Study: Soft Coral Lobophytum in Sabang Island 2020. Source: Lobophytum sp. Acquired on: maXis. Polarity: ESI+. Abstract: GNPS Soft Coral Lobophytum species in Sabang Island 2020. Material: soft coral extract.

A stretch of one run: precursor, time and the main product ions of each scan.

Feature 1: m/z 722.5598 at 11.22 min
104.076 (17); 105.080 (1); 123.089 (1); 132.074 (5); 135.094 (1); 165.068 (1); 178.086 (3); 181.059 (1); 184.054 (1); 319.173 (1); 325.115 (1); 339.178 (1); 341.200 (1); 359.220 (1); 370.346 (1); 371.353 (1); 381.182 (1); 466.308 (2); 467.321 (2); 468.348 (1); 472.353 (1); 490.375 (1); 495.261 (1); 545.446 (1); 551.322 (2); 552.334 (1); 607.380 (1); 608.388 (1); 679.556 (1); 685.439 (17); 686.442 (5); 719.449 (1); 719.525 (2); 719.594 (4); 720.570 (4); 722.558 (100)

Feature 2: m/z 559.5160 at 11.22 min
97.033 (1); 123.011 (1); 126.056 (1); 137.030 (1); 147.093 (1); 163.052 (1); 179.079 (1); 196.083 (1); 207.122 (1); 235.111 (1); 237.100 (1); 271.104 (1); 274.243 (1); 302.234 (1); 302.277 (2); 304.283 (1); 307.209 (1); 320.180 (1); 378.255 (1); 511.281 (1); 541.467 (1); 556.461 (1); 556.531 (2); 557.299 (1); 557.401 (1); 557.454 (5); 557.531 (1); 559.516 (100)

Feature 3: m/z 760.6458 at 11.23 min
97.036 (1); 101.040 (2); 133.070 (1); 147.990 (1); 159.096 (1); 164.135 (1); 165.032 (1); 181.062 (1); 184.053 (1); 189.144 (1); 191.044 (1); 196.075 (27); 197.076 (2); 238.091 (1); 267.105 (1); 271.206 (1); 349.188 (2); 349.267 (1); 371.246 (2); 372.245 (1); 377.228 (2); 378.192 (1); 389.261 (1); 390.263 (1); 442.387 (1); 476.370 (1); 504.392 (3); 505.402 (1); 689.562 (1); 697.645 (1); 719.582 (2); 720.573 (1); 739.611 (1); 757.609 (7); 758.609 (6); 760.645 (100)

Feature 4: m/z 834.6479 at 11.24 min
123.013 (1); 210.167 (1); 339.188 (1); 355.180 (1); 431.338 (1); 443.367 (1); 503.404 (1); 563.438 (1); 820.644 (1); 831.633 (4); 832.595 (1); 832.653 (2); 834.646 (100)

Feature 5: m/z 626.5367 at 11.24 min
84.995 (11); 95.054 (2); 99.013 (7); 109.071 (3); 121.071 (1); 135.093 (2); 144.078 (5); 191.162 (3); 195.155 (2); 209.059 (1); 209.169 (2); 215.159 (1); 223.077 (1); 257.235 (2); 283.176 (2); 295.139 (1); 297.192 (3); 298.206 (1); 308.282 (1); 311.211 (10); 312.214 (2); 323.140 (2); 355.128 (1); 369.270 (1); 370.291 (2); 381.214 (1); 409.140 (1); 623.035 (4); 623.357 (2); 623.417 (1); 623.463 (1); 624.033 (2); 624.344 (1); 624.440 (1); 624.524 (9); 626.536 (100)

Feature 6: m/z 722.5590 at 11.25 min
86.063 (1); 104.076 (20); 105.079 (2); 109.074 (1); 123.009 (1); 132.075 (12); 133.078 (1); 162.113 (1); 178.086 (2); 184.050 (1); 319.177 (2); 365.157 (1); 369.346 (1); 370.348 (1); 385.184 (1); 395.157 (1); 466.313 (2); 467.321 (2); 473.362 (1); 490.372 (1); 495.258 (2); 551.319 (2); 552.330 (1); 588.533 (1); 589.474 (1); 601.557 (1); 607.383 (2); 608.394 (1); 663.454 (1); 685.435 (15); 686.441 (6); 719.534 (1); 719.605 (2); 720.469 (1); 720.601 (3); 722.559 (100)

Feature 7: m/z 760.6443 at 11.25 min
101.040 (3); 125.105 (1); 135.092 (1); 137.106 (1); 147.990 (1); 161.111 (1); 182.057 (2); 184.050 (1); 196.074 (21); 197.078 (3); 237.092 (1); 255.194 (1); 283.101 (1); 311.263 (1); 331.218 (1); 355.177 (1); 369.182 (1); 371.248 (2); 375.273 (1); 377.219 (1); 381.180 (1); 383.354 (1); 389.259 (1); 449.339 (1); 479.229 (2); 504.405 (2); 505.408 (1); 506.404 (1); 565.570 (1); 589.479 (2); 719.578 (1); 720.583 (1); 739.589 (1); 757.614 (8); 758.609 (6); 760.644 (100)

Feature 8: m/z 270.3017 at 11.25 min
83.051 (3); 85.065 (2); 100.081 (2); 128.114 (2); 133.073 (2); 139.121 (2); 158.167 (1); 184.184 (3); 186.202 (28); 187.202 (2); 226.236 (14); 227.239 (2); 254.230 (2); 270.301 (100)

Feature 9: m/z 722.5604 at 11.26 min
86.062 (2); 96.057 (1); 104.076 (20); 105.080 (2); 109.071 (1); 132.075 (9); 147.095 (1); 149.106 (1); 161.109 (1); 178.083 (2); 181.060 (1); 182.055 (1); 225.056 (1); 225.185 (1); 235.114 (1); 319.178 (3); 323.137 (1); 339.184 (1); 341.202 (2); 391.282 (1); 419.196 (1); 465.255 (1); 472.356 (1); 495.261 (1); 551.328 (2); 588.534 (2); 589.475 (1); 607.391 (1); 621.419 (1); 663.458 (1); 685.442 (14); 686.443 (3); 719.480 (1); 719.594 (4); 720.586 (2); 722.560 (100)

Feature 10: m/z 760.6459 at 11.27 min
101.039 (4); 121.073 (1); 123.085 (1); 181.059 (1); 182.058 (1); 189.071 (1); 195.082 (1); 196.075 (21); 197.077 (3); 215.163 (1); 255.195 (1); 295.138 (1); 350.151 (1); 371.250 (2); 377.228 (2); 379.170 (1); 383.364 (1); 389.287 (1); 416.194 (1); 442.386 (1); 456.397 (1); 457.408 (1); 479.235 (1); 504.402 (1); 565.560 (1); 590.483 (1); 633.467 (1); 719.590 (1); 739.612 (1); 740.602 (1); 756.607 (1); 757.403 (1); 757.606 (9); 758.388 (1); 758.606 (9); 760.646 (100)

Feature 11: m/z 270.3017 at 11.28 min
83.054 (3); 102.098 (3); 181.062 (2); 184.182 (3); 186.202 (35); 187.204 (3); 226.235 (15); 227.234 (4); 268.251 (2); 270.303 (100)

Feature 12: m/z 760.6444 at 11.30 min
97.068 (1); 101.038 (2); 123.016 (1); 128.113 (1); 153.027 (1); 161.109 (1); 182.059 (2); 183.039 (1); 196.075 (21); 197.078 (3); 235.109 (1); 237.089 (1); 257.216 (1); 284.174 (1); 289.166 (1); 309.155 (1); 349.191 (1); 355.181 (1); 371.246 (3); 389.260 (2); 409.378 (1); 419.249 (1); 442.388 (1); 456.399 (1); 477.323 (1); 479.229 (1); 504.359 (1); 504.398 (2); 505.360 (1); 719.561 (1); 719.598 (1); 739.587 (1); 740.592 (1); 757.613 (10); 758.611 (6); 760.645 (100)
